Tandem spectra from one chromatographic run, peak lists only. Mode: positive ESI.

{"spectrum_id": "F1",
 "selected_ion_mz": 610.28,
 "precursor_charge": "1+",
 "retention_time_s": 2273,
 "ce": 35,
 "peak_list": [[398.29, 100], [449.21, 92], [448.23, 91], [397.24, 78], [578.21, 37], [195.11, 19], [368.09, 13], [366.18, 12], [577.25, 12], [436.23, 11], [437.23, 11], [365.16, 10], [369.20, 8], [236.19, 7], [196.19, 5], [237.29, 4], [592.25, 4], [593.31, 3], [337.22, 3], [174.22, 3], [348.22, 3], [434.16, 2], [435.36, 2], [224.17, 2], [192.18, 2], [404.13, 2]]}

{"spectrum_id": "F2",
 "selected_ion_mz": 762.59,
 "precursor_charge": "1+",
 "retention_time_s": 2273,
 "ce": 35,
 "peak_list": [[497.40, 100], [744.20, 99], [505.25, 94], [586.47, 75], [637.94, 58], [716.65, 53], [359.03, 52], [376.01, 52], [520.06, 52], [577.48, 51], [680.23, 50], [504.55, 44], [552.96, 44], [652.30, 40], [282.91, 38], [571.19, 34], [513.42, 33], [742.37, 32], [726.97, 29], [556.14, 28], [308.09, 28], [478.47, 26], [639.05, 20], [506.78, 18], [723.69, 17], [274.10, 16], [621.61, 16], [711.68, 15], [628.37, 15], [296.34, 14], [719.30, 13], [579.44, 11], [371.61, 6]]}

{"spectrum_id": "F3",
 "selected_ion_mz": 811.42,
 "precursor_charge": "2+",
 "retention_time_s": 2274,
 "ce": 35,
 "peak_list": [[736.92, 100], [680.19, 35], [788.31, 16], [666.22, 14], [680.91, 13], [1165.61, 12], [793.66, 9], [722.78, 9], [1164.62, 8], [1222.45, 7], [1066.47, 6], [1166.65, 5], [723.45, 4], [727.86, 4], [789.09, 4], [995.47, 4], [1065.42, 3], [1223.63, 3], [666.88, 2], [1221.47, 2], [994.40, 2], [456.25, 2], [308.31, 2]]}

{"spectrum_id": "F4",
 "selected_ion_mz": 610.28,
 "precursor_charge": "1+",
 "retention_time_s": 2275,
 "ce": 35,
 "peak_list": [[398.21, 100], [449.16, 96], [397.22, 47], [448.23, 44], [578.26, 35], [366.29, 13], [195.11, 13], [369.15, 9], [437.14, 9], [436.27, 7], [365.20, 6], [368.21, 5], [237.26, 5], [592.34, 5], [236.27, 4], [196.20, 4], [577.30, 3], [337.08, 2], [224.30, 2]]}

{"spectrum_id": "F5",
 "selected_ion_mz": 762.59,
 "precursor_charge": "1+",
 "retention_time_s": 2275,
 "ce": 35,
 "peak_list": [[719.16, 100], [621.48, 62], [744.30, 61], [627.75, 53], [497.31, 43], [721.27, 39], [709.93, 33], [478.75, 33], [564.55, 30], [654.26, 25], [408.29, 24], [591.85, 24], [431.17, 22], [583.50, 21], [360.04, 21], [597.30, 20], [716.22, 18], [505.44, 17], [529.10, 17], [550.63, 16], [578.67, 16], [480.14, 16], [632.61, 14], [602.84, 13], [506.33, 13], [522.04, 12], [385.04, 11], [568.48, 11], [670.21, 10], [734.30, 10], [699.55, 9], [479.39, 8], [291.38, 8], [423.13, 8], [589.53, 7], [521.18, 7]]}

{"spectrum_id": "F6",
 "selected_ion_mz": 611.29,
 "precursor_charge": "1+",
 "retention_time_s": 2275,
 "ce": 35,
 "peak_list": [[450.19, 100], [399.26, 81], [449.24, 76], [398.22, 70], [579.30, 48], [397.20, 41], [448.20, 28], [195.18, 14], [367.28, 11], [369.23, 11], [366.35, 10], [437.27, 9], [438.23, 9], [196.14, 9], [368.42, 8], [197.21, 8], [578.38, 7], [365.35, 7], [236.17, 7], [370.15, 7], [237.23, 7], [593.24, 5], [436.12, 5], [435.12, 5], [594.27, 4], [174.30, 3], [415.36, 3], [354.16, 3], [338.32, 2], [577.09, 2], [175.15, 2], [337.18, 2], [562.22, 2]]}

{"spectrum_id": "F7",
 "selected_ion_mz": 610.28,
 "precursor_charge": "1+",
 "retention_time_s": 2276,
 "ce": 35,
 "peak_list": [[398.21, 100], [449.27, 96], [448.24, 60], [397.19, 52], [578.31, 34], [366.20, 16], [195.14, 14], [437.22, 13], [436.20, 9], [369.21, 8], [577.38, 8], [368.13, 7], [365.24, 6], [236.25, 6], [196.24, 6], [237.25, 4], [561.30, 3], [593.31, 3], [174.36, 3], [337.27, 3], [435.50, 3], [592.35, 3], [354.21, 2], [381.25, 2]]}

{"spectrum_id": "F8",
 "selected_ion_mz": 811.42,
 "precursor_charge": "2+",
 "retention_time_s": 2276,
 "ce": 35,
 "peak_list": [[736.73, 100], [680.50, 49], [737.43, 26], [788.46, 20], [1165.50, 18], [679.74, 15], [666.20, 15], [722.76, 14], [1164.55, 11], [1222.56, 8], [793.97, 7], [728.02, 7], [1066.44, 7], [793.25, 6], [1065.48, 5], [1166.64, 5], [1221.52, 5], [723.48, 4], [666.94, 4], [801.91, 4], [995.42, 3], [308.16, 3], [787.84, 3], [1223.62, 2], [780.18, 2], [682.60, 2], [994.41, 2]]}

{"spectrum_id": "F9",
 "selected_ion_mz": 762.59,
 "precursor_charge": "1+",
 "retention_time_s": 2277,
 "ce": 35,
 "peak_list": [[706.57, 100], [497.37, 84], [505.44, 77], [743.93, 65], [498.47, 50], [746.96, 49], [705.42, 47], [548.67, 36], [590.57, 33], [681.40, 29], [500.28, 25], [716.21, 24], [554.09, 24], [241.14, 23], [504.46, 21], [433.69, 20], [718.57, 20], [310.31, 17], [541.88, 16], [532.42, 15], [591.45, 14], [644.43, 11], [703.34, 10], [708.45, 9], [579.55, 9], [719.38, 9], [308.99, 8], [664.27, 7], [621.43, 5], [384.05, 5], [482.54, 5], [307.80, 4]]}

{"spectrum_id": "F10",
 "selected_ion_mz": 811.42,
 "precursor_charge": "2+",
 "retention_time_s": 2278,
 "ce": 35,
 "peak_list": [[736.80, 100], [680.22, 52], [737.48, 31], [788.44, 23], [722.99, 22], [1165.56, 18], [666.21, 16], [680.96, 15], [793.53, 11], [1164.51, 9], [1066.49, 8], [1166.63, 7], [1222.58, 7], [1221.76, 5], [728.14, 5], [666.97, 5], [802.15, 5], [794.47, 4], [1065.60, 4], [1067.63, 4], [994.41, 3], [995.49, 3], [682.40, 3], [1223.48, 2], [538.16, 2], [671.92, 2]]}

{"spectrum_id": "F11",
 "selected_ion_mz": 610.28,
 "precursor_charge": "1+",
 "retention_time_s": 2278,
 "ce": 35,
 "peak_list": [[398.19, 100], [449.23, 89], [448.14, 65], [397.18, 64], [578.26, 30], [437.12, 13], [195.15, 13], [366.20, 11], [365.26, 10], [436.19, 9], [369.15, 7], [368.16, 7], [577.23, 6], [236.14, 6], [196.15, 5], [592.32, 4], [224.28, 3], [237.25, 3], [225.23, 3], [593.29, 2], [174.16, 2], [435.32, 2], [591.62, 2], [337.12, 2]]}

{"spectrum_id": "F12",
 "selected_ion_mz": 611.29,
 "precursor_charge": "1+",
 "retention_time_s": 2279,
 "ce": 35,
 "peak_list": [[450.21, 100], [449.23, 99], [399.20, 97], [398.22, 71], [397.26, 47], [579.26, 46], [448.17, 20], [195.22, 15], [438.24, 14], [366.24, 14], [367.24, 13], [437.13, 13], [369.14, 11], [365.38, 11], [578.32, 9], [237.27, 8], [196.22, 8], [370.14, 8], [593.27, 6], [236.14, 6], [594.26, 5], [562.28, 5], [436.07, 4], [174.17, 4], [350.32, 4], [197.29, 4], [368.27, 3], [338.29, 3], [414.33, 3], [382.23, 2], [561.41, 2], [349.38, 2], [435.24, 2], [192.03, 2], [224.28, 2], [193.19, 2]]}

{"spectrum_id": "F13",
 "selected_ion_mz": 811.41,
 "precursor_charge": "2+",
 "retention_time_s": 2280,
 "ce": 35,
 "peak_list": [[736.72, 100], [680.19, 50], [737.45, 29], [1165.53, 17], [680.86, 16], [788.27, 14], [722.75, 14], [666.19, 13], [1164.50, 12], [793.95, 10], [1222.51, 7], [789.10, 6], [1066.41, 6], [728.29, 5], [666.83, 5], [793.17, 4], [723.52, 4], [727.63, 4], [1166.53, 4], [1221.59, 4], [1065.44, 4], [802.02, 4], [995.54, 4], [308.16, 3], [1223.43, 3], [1067.52, 3], [681.50, 3]]}

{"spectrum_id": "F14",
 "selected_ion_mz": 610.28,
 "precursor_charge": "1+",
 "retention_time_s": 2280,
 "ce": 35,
 "peak_list": [[398.23, 100], [449.18, 100], [448.22, 82], [397.18, 77], [578.23, 41], [195.14, 21], [366.18, 16], [437.23, 12], [436.18, 11], [577.24, 9], [236.11, 9], [369.16, 9], [368.21, 9], [365.18, 8], [196.19, 6], [237.24, 5], [174.15, 5], [592.32, 4], [435.19, 4], [593.25, 3], [348.16, 3], [434.22, 3], [414.23, 3], [224.35, 3], [399.14, 2], [380.20, 2], [338.19, 2], [381.16, 2]]}

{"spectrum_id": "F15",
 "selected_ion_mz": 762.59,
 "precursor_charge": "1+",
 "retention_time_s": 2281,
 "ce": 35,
 "peak_list": [[730.98, 100], [620.86, 86], [496.50, 75], [504.48, 50], [519.48, 50], [722.45, 31], [408.42, 31], [717.71, 30], [479.48, 30], [688.87, 29], [423.17, 24], [621.88, 24], [624.41, 24], [599.28, 23], [714.02, 19], [506.53, 19], [333.06, 18], [629.44, 16], [478.50, 16], [683.50, 16], [745.73, 14], [498.14, 14], [642.54, 14], [380.79, 13], [578.09, 10], [321.52, 10], [713.37, 10], [406.43, 10], [497.54, 8], [523.20, 8], [307.40, 7], [726.39, 7], [375.87, 7], [308.32, 7], [357.12, 7], [505.12, 7]]}

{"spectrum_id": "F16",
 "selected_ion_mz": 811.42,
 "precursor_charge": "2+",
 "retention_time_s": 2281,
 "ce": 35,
 "peak_list": [[736.75, 100], [680.30, 59], [737.48, 31], [788.54, 23], [1165.45, 18], [666.21, 15], [723.05, 14], [793.50, 12], [1164.46, 10], [728.06, 7], [681.29, 6], [1222.55, 6], [1166.51, 6], [1066.54, 5], [1221.81, 5], [666.95, 5], [722.43, 4], [1065.32, 3], [794.44, 3], [994.54, 3], [802.15, 3], [1136.97, 3], [1223.63, 3], [308.24, 3], [611.37, 2], [1067.44, 2], [995.50, 2], [456.22, 2]]}

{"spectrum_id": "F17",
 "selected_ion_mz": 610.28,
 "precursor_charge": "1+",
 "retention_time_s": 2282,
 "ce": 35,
 "peak_list": [[449.28, 100], [398.18, 95], [448.16, 71], [397.17, 57], [578.33, 32], [195.15, 15], [366.24, 12], [437.10, 11], [365.22, 9], [369.16, 8], [236.20, 8], [436.08, 8], [577.32, 8], [368.26, 7], [237.25, 6], [592.23, 6], [196.21, 5], [224.15, 4], [174.22, 4], [593.09, 3], [381.28, 3], [367.31, 3], [192.23, 3], [435.25, 3], [380.32, 2], [434.19, 2]]}

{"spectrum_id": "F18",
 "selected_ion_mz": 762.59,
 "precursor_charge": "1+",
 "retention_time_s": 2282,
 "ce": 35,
 "peak_list": [[738.99, 100], [716.22, 100], [590.90, 96], [506.40, 82], [505.38, 80], [375.82, 62], [740.47, 61], [479.79, 51], [672.18, 44], [752.89, 43], [579.63, 39], [708.59, 38], [599.38, 35], [500.04, 32], [729.70, 30], [744.43, 30], [581.82, 30], [497.35, 30], [607.15, 28], [317.29, 27], [595.92, 26], [700.42, 21], [689.42, 20], [603.64, 19], [726.13, 19], [435.92, 18], [601.68, 18], [386.33, 17], [425.39, 17], [656.26, 16], [385.54, 16], [621.81, 15], [504.50, 14], [575.23, 14], [524.48, 12], [719.10, 12]]}

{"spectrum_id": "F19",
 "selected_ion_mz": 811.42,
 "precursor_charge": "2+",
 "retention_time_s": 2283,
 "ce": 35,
 "peak_list": [[737.03, 100], [680.18, 40], [736.42, 32], [680.92, 21], [1165.62, 19], [722.73, 16], [666.19, 15], [793.48, 11], [788.36, 11], [1222.63, 9], [1066.55, 9], [1164.63, 9], [728.18, 8], [788.98, 6], [723.46, 5], [737.93, 5], [1065.54, 5], [1223.62, 5], [1166.61, 5], [666.89, 3], [995.44, 3], [794.24, 3], [1221.53, 3], [682.66, 3], [308.04, 3], [795.15, 3], [671.47, 2]]}

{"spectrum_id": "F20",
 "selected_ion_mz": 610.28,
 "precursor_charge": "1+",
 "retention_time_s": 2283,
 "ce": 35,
 "peak_list": [[449.18, 100], [398.25, 95], [448.16, 80], [397.25, 70], [578.27, 36], [195.11, 16], [366.33, 12], [437.26, 12], [369.28, 10], [368.28, 10], [365.24, 10], [577.26, 9], [236.27, 8], [436.22, 8], [592.30, 7], [435.46, 5], [196.27, 4], [237.29, 4], [174.13, 3], [593.28, 2], [354.26, 2], [337.25, 2], [224.29, 2]]}

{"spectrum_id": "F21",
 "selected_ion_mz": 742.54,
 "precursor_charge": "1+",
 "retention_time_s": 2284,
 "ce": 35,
 "peak_list": [[601.37, 100]]}

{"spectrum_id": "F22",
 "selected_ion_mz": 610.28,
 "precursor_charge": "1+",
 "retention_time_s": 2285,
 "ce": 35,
 "peak_list": [[449.23, 100], [398.22, 96], [448.24, 53], [397.24, 47], [578.29, 34], [195.15, 14], [437.21, 13], [436.17, 11], [366.23, 10], [369.26, 7], [368.25, 7], [577.57, 7], [365.23, 7], [236.26, 5], [196.17, 5], [435.28, 5], [592.20, 4], [237.35, 4], [349.31, 4], [593.30, 3], [367.19, 3], [192.15, 3], [323.30, 2], [336.36, 2], [414.40, 2]]}

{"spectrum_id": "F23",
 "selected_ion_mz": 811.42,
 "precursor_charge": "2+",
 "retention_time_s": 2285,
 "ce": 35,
 "peak_list": [[736.89, 100], [680.21, 39], [1165.55, 15], [722.69, 10], [680.95, 10], [788.29, 10], [666.54, 10], [1222.48, 7], [789.01, 6], [1166.63, 6], [1164.50, 6], [1066.46, 6], [665.93, 4], [723.43, 4], [793.49, 4], [737.89, 4], [794.12, 3], [728.05, 3], [1065.38, 3], [995.40, 3], [994.39, 2]]}

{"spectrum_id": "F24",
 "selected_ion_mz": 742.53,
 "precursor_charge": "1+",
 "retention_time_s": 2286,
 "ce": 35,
 "peak_list": [[601.38, 100]]}

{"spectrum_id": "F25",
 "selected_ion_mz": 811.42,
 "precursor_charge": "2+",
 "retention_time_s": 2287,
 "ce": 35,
 "peak_list": [[736.75, 100], [680.19, 58], [737.40, 25], [1165.49, 20], [680.88, 20], [788.29, 15], [793.68, 14], [722.76, 14], [666.12, 14], [1222.63, 10], [788.90, 9], [1066.52, 8], [1164.59, 8], [1166.45, 7], [801.97, 5], [1065.36, 4], [995.46, 4], [1221.64, 4], [723.50, 4], [728.03, 3], [666.90, 3], [1223.80, 3], [794.64, 3], [671.99, 3], [439.13, 2], [738.33, 2], [714.53, 2], [421.38, 2], [1067.44, 2], [538.24, 2]]}

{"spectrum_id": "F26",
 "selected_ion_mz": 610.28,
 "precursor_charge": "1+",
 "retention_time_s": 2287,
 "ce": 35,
 "peak_list": [[449.22, 100], [398.26, 91], [448.20, 69], [397.24, 60], [578.29, 35], [195.09, 16], [366.21, 14], [437.14, 13], [369.22, 10], [436.18, 9], [365.18, 8], [368.25, 7], [577.39, 7], [236.16, 5], [592.15, 5], [237.33, 5], [196.17, 5], [174.14, 3], [435.18, 3], [348.10, 3], [224.20, 3], [593.21, 3], [381.30, 3], [434.12, 2], [242.28, 2], [337.31, 2], [349.40, 2]]}

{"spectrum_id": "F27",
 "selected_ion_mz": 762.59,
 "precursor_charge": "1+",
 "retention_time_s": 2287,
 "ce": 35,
 "peak_list": [[621.49, 100], [716.09, 84], [708.50, 49], [330.53, 47], [558.63, 43], [506.65, 42], [498.71, 38], [500.71, 37], [420.08, 36], [479.18, 33], [585.27, 32], [568.12, 29], [348.43, 23], [307.91, 23], [505.90, 21], [480.28, 20], [435.82, 20], [726.42, 20], [418.99, 15], [599.01, 15], [737.33, 14], [504.35, 14], [697.46, 14], [600.53, 12], [431.39, 11], [227.23, 11], [376.27, 11], [719.54, 10], [311.46, 10], [502.27, 10], [495.22, 9], [306.92, 8], [689.17, 6], [463.47, 5], [744.85, 5]]}

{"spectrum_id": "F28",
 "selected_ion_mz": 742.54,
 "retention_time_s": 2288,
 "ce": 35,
 "peak_list": [[601.35, 100]]}

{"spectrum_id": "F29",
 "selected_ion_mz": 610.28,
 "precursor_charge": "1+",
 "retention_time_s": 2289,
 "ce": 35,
 "peak_list": [[398.19, 100], [449.20, 94], [448.16, 52], [397.22, 48], [578.13, 40], [366.26, 15], [195.09, 13], [437.23, 11], [369.15, 9], [365.29, 7], [368.31, 7], [236.21, 6], [436.30, 6], [196.14, 5], [237.23, 4], [367.42, 4], [593.30, 3], [174.26, 3], [435.44, 3], [192.13, 3], [381.39, 2], [223.98, 2], [405.21, 2], [337.21, 2]]}

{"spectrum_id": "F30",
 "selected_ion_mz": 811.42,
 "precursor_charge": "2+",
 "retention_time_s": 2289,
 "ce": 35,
 "peak_list": [[736.72, 100], [680.18, 51], [737.42, 34], [788.39, 22], [1165.50, 18], [722.76, 14], [680.98, 14], [666.48, 13], [1164.52, 10], [793.50, 9], [1066.52, 9], [1222.51, 8], [1221.63, 6], [1065.56, 5], [723.43, 5], [1166.51, 5], [727.74, 4], [995.43, 4], [665.76, 3], [728.37, 3], [801.94, 3], [794.39, 3], [780.05, 3], [1067.53, 2]]}

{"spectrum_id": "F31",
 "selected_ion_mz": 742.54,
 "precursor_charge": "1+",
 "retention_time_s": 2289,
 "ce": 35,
 "peak_list": [[601.54, 100], [600.91, 13], [599.56, 3]]}

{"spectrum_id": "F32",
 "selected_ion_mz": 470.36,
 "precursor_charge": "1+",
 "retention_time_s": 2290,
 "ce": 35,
 "peak_list": [[446.88, 100], [452.34, 82], [427.41, 62], [345.65, 59], [382.21, 57], [389.33, 54], [454.95, 50], [401.82, 48], [434.19, 39], [424.05, 36], [353.30, 36], [270.30, 36], [414.95, 34], [324.90, 34], [223.04, 32], [308.27, 32], [455.98, 31], [461.90, 31], [358.43, 29], [451.66, 29], [453.23, 28], [429.15, 27], [289.13, 26], [262.17, 25], [146.19, 24], [244.99, 24], [201.39, 20], [359.42, 20], [234.33, 20], [311.18, 18], [215.11, 17], [406.52, 17], [447.52, 17], [323.37, 16], [321.88, 15], [411.69, 14]]}

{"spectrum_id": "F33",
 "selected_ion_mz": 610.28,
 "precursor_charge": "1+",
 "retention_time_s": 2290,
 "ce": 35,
 "peak_list": [[398.21, 100], [449.14, 95], [448.17, 65], [397.19, 59], [578.21, 39], [195.18, 15], [366.23, 12], [437.23, 11], [369.26, 10], [236.25, 9], [365.27, 9], [436.24, 8], [368.14, 7], [196.08, 5], [577.17, 5], [593.27, 4], [435.50, 4], [237.15, 3], [174.16, 3], [224.22, 2], [337.22, 2], [349.27, 2], [192.17, 2], [592.23, 2], [434.23, 2]]}

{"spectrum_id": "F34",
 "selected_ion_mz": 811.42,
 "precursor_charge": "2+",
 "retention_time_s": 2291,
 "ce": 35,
 "peak_list": [[736.78, 100], [680.20, 57], [737.44, 32], [722.93, 20], [1165.54, 17], [788.29, 16], [666.23, 15], [680.95, 14], [1164.66, 13], [794.10, 10], [1166.53, 7], [789.10, 7], [1222.55, 7], [1066.46, 7], [727.77, 6], [793.32, 5], [1065.49, 5], [666.88, 4], [1221.65, 4], [994.34, 3], [995.49, 3], [308.16, 3], [1223.68, 3], [728.48, 3], [439.23, 2], [1067.36, 2], [801.90, 2]]}

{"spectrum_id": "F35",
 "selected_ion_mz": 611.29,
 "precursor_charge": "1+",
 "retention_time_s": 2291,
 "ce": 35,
 "peak_list": [[450.16, 100], [399.22, 88], [449.23, 84], [398.24, 64], [397.20, 38], [579.38, 37], [448.17, 22], [195.16, 14], [438.26, 12], [437.22, 12], [369.17, 12], [578.67, 12], [370.21, 11], [366.25, 11], [367.25, 10], [436.25, 8], [236.20, 7], [237.21, 7], [593.23, 7], [196.14, 7], [368.37, 6], [365.21, 5], [594.31, 5], [197.22, 5], [238.31, 3], [435.13, 3], [175.28, 3], [349.45, 2], [381.33, 2], [414.59, 2], [415.40, 2], [338.28, 2]]}

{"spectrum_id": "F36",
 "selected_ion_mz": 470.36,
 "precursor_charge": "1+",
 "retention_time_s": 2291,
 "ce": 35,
 "peak_list": [[452.41, 100], [462.21, 57], [453.05, 50], [391.11, 46], [461.22, 37], [429.27, 35], [411.80, 30], [409.70, 29], [446.77, 27], [424.46, 26], [279.59, 24], [405.43, 22], [434.29, 22], [371.04, 21], [408.15, 20], [455.41, 19], [345.16, 19], [425.16, 18], [389.80, 17], [364.90, 17], [443.53, 17], [335.40, 16], [412.59, 15], [333.51, 14], [359.54, 14], [362.24, 14], [445.73, 14], [341.82, 14], [441.30, 13], [284.40, 13], [208.10, 12], [306.07, 12], [385.10, 12], [246.30, 11], [340.60, 10], [311.46, 10]]}

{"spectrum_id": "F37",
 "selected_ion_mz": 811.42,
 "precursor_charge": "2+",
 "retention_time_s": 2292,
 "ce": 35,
 "peak_list": [[736.77, 100], [680.18, 57], [737.40, 32], [722.92, 22], [1165.52, 22], [788.24, 21], [680.96, 18], [666.37, 17], [1164.57, 11], [788.88, 10], [1222.55, 9], [793.43, 9], [1166.55, 7], [794.18, 7], [995.32, 5], [1221.68, 5], [1066.50, 5], [1065.30, 4], [738.06, 4], [728.21, 4], [802.05, 3], [994.38, 3], [1359.66, 3], [996.60, 2], [308.27, 2], [794.89, 2]]}

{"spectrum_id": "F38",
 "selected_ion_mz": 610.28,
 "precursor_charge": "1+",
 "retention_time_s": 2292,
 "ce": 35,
 "peak_list": [[449.20, 100], [398.19, 97], [448.17, 62], [397.17, 60], [578.31, 29], [366.24, 18], [195.23, 17], [437.14, 11], [369.15, 10], [436.17, 10], [365.20, 8], [577.30, 6], [236.20, 6], [368.23, 6], [196.26, 5], [592.29, 5], [593.26, 4], [224.07, 4], [435.27, 4], [237.28, 3], [367.38, 2], [174.29, 2], [381.21, 2], [337.22, 2], [192.18, 2], [405.19, 2], [560.29, 2]]}

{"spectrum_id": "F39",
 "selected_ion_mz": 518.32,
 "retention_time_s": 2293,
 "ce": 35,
 "peak_list": [[500.28, 100], [184.09, 37]]}

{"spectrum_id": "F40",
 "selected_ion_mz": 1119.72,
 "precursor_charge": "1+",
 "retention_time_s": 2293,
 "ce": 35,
 "peak_list": [[665.00, 100], [476.72, 17], [926.13, 14], [1044.05, 9]]}

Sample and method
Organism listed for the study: Spinacia oleracea
Acquired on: LTQ-FT (Thermo Fisher Scientific)
Sample: tissue: leaf; organism: Spinacia oleracea; cultivar: Nihon
Data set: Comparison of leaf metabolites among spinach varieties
